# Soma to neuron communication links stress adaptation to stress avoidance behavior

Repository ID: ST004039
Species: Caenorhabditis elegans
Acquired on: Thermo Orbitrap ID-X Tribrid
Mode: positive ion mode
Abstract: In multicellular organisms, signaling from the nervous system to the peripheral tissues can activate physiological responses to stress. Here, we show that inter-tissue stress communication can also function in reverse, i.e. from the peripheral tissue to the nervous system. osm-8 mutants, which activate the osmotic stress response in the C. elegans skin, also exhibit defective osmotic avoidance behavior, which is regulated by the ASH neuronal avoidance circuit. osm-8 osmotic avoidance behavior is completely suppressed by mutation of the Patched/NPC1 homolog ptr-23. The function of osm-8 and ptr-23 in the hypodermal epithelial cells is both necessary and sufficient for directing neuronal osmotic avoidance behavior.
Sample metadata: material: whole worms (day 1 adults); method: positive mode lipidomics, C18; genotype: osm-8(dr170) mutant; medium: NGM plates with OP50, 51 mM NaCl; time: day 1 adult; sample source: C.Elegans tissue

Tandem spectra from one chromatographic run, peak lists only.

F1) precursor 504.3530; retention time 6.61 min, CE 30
> 33 %:
88.112	145.039	358.405	367.180

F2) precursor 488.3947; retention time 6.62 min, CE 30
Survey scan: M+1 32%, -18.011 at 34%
> 33 %:
72.976	88.112	99.117	240.282

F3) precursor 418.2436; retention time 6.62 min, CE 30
> 33 %:
88.112	93.861	159.887	239.741	246.944

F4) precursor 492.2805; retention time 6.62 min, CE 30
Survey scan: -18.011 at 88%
> 33 %:
68.066	97.065	102.128	106.870	198.145	221.156	268.271	441.781	484.306

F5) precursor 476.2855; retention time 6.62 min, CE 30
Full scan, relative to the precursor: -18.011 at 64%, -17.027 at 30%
> 33 %:
57.408	62.378	67.005	67.396	69.694	83.223	109.510	153.712

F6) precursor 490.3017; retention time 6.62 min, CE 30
> 33 %:
59.060	73.379	74.133	74.740	80.122	88.112	160.801	187.541

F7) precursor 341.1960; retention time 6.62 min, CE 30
> 33 %:
99.044	102.070	123.081	192.196

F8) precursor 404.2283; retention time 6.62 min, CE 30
> 33 %:
59.004	76.888	88.112	227.251

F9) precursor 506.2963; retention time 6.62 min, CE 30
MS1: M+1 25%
> 33 %:
60.461	72.417	73.191	88.112	141.092	145.505	451.302

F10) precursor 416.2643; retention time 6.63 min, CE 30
> 33 %:
88.112	119.920	120.089	129.899	207.124	230.987

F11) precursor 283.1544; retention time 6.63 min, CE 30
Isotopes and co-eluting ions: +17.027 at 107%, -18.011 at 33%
> 33 %:
54.917	60.964	93.862	95.084	126.896	133.941	133.983	150.976	231.225	279.251

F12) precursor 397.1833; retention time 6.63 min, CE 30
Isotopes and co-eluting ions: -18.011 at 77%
> 33 %:
62.342	75.754	150.973	309.931	351.122

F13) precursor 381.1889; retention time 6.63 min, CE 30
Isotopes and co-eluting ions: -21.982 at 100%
> 33 %:
63.396	72.793	223.899	381.187

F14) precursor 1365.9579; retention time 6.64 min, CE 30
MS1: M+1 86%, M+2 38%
> 33 %:
184.073
≤ 8 %:
168.939	184.052	276.237	585.640	641.740	783.199	826.540

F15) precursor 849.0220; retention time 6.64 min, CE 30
> 33 %:
146.982	665.454	666.458
8–33 %:
789.447	790.451
≤ 8 %:
131.085	184.073	487.223	643.473	644.477

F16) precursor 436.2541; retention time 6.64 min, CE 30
> 33 %:
149.023
8–33 %:
137.869	167.034	414.203

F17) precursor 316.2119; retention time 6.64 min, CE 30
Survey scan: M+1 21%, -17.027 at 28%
> 33 %:
88.111	102.092	124.026	142.990	214.991	236.251	292.162	316.214

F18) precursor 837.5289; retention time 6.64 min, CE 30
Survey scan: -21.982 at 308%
> 33 %:
184.073
8–33 %:
665.453
≤ 8 %:
107.094	146.982	185.078	200.911	202.107	298.084	524.315	730.748

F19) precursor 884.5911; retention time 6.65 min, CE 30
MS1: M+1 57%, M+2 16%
> 33 %:
184.073
8–33 %:
148.920	185.077	590.309	631.861

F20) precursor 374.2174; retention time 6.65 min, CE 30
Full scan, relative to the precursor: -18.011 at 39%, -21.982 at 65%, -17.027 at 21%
> 33 %:
60.343	67.998	74.096	88.112	108.247	120.224

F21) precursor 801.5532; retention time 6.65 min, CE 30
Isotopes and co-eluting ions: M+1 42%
> 33 %:
184.073	219.174
≤ 8 %:
86.096	184.052	185.076	220.177

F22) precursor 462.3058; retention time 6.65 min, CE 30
> 33 %:
59.060	88.112	99.044	102.127	159.066	179.788	179.845

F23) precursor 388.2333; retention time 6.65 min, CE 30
> 33 %:
88.112
8–33 %:
63.416	64.269	109.291	130.218	155.315	343.699

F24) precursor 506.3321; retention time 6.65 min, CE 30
> 33 %:
59.060	88.112	212.365

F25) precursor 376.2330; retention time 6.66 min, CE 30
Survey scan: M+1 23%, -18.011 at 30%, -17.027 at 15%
> 33 %:
59.060	88.112	99.043	127.096

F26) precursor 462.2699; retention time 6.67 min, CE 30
> 33 %:
52.075	59.060	88.112	102.128	123.081	159.065	167.106
8–33 %:
99.044

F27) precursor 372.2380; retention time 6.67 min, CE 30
> 33 %:
88.112
8–33 %:
55.942	68.383	69.561	123.117	330.516

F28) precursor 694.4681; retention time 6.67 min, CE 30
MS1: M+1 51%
> 33 %:
119.085
8–33 %:
133.065	160.916	184.073	263.995

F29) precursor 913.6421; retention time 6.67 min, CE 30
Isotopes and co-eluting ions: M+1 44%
> 33 %:
113.043	154.310	190.464	264.965	339.721

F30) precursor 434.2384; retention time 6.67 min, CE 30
> 33 %:
59.060	74.097	88.112	90.991	97.065	109.065	113.059

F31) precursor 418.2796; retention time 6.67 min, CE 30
> 33 %:
59.060	74.096	88.112	322.142
8–33 %:
83.114	347.130

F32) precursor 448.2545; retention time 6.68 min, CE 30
> 33 %:
88.112
8–33 %:
59.060	74.097	123.080

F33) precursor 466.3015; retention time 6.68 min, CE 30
> 33 %:
56.490	70.453	143.830	147.528

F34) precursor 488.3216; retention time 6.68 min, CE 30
> 33 %:
52.691	88.112	154.949	162.486	249.593
8–33 %:
88.128

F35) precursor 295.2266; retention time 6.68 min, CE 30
> 33 %:
89.870	123.080	181.892

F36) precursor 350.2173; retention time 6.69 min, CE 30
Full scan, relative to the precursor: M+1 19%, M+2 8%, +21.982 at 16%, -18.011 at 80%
> 33 %:
53.966	60.594	73.140	163.516	292.565

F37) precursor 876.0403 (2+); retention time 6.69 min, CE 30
> 33 %:
166.159	857.550	858.051	858.548
8–33 %:
202.108	216.123	285.182	367.261	1548.947	1549.946

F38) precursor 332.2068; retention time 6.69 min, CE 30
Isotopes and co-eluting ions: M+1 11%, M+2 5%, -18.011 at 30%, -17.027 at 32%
> 33 %:
55.982	88.112	247.883	293.798

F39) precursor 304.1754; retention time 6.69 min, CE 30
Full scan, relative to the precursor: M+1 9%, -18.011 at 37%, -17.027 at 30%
> 33 %:
60.928	173.216	254.966

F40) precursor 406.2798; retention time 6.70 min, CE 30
> 33 %:
52.971	88.112	97.065	123.081	272.234
8–33 %:
139.958

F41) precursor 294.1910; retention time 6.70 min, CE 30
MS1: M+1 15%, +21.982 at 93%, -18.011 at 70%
> 33 %:
52.533	63.634	77.133	99.093	103.453	155.469	221.777	235.490

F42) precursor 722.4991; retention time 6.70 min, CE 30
> 33 %:
114.448	119.086	410.594
8–33 %:
84.625	283.917	385.743

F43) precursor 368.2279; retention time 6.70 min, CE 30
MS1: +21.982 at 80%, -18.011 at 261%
> 33 %:
50.413	71.722	84.230	220.479	237.508	360.519

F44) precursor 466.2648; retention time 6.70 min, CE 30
> 33 %:
97.065	99.044	143.866	304.728

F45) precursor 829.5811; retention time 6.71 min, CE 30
> 33 %:
184.073
8–33 %:
185.077	186.078
≤ 8 %:
184.052	219.175	231.899	682.557	734.132

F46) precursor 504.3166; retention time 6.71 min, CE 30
> 33 %:
88.112	102.128	197.163	360.242
8–33 %:
207.227

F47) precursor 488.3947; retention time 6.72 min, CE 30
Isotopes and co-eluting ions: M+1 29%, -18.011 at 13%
> 33 %:
59.060	88.112
8–33 %:
78.027	154.697	163.659	179.518

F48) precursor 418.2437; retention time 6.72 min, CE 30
> 33 %:
74.096	88.112	99.044	105.929	170.827

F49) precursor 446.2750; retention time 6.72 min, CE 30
> 33 %:
88.112
8–33 %:
53.122	56.045	60.733	358.209

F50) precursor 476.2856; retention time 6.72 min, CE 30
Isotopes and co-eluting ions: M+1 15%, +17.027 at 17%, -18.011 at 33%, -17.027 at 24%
> 33 %:
50.728	64.825	88.112	117.566	132.204	194.145

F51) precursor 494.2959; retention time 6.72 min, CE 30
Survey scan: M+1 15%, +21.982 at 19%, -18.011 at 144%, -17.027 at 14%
> 33 %:
53.022	88.112	131.840	197.130	233.004

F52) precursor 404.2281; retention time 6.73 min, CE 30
> 33 %:
59.060	88.112	97.065
8–33 %:
85.937	125.032

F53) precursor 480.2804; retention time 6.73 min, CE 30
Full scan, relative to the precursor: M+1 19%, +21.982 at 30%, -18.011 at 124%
> 33 %:
83.979	88.112	123.080	242.851

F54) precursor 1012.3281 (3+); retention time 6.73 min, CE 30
> 33 %:
1012.329
8–33 %:
385.270	617.911	911.944
≤ 8 %:
485.287	801.034	912.269	1425.943	1426.857	1434.914

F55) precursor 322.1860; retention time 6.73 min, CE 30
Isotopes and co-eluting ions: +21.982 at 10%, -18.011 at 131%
> 33 %:
65.407	66.816	75.686	87.586	103.347	109.690	118.249	127.997	149.491	169.619

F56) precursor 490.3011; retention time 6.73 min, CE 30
> 33 %:
88.112
8–33 %:
59.060	91.927	167.853	440.206

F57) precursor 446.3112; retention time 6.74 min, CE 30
> 33 %:
88.112
8–33 %:
87.935	99.045	170.610

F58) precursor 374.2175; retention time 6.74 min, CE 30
> 33 %:
59.049	60.616	74.096	88.112
8–33 %:
50.609	58.582	60.866	63.548	86.482	92.250

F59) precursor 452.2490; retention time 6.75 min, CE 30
> 33 %:
89.060	97.889	133.086	207.819

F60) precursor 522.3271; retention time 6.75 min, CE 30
> 33 %:
59.060	61.941	74.097	88.112	97.065	305.821
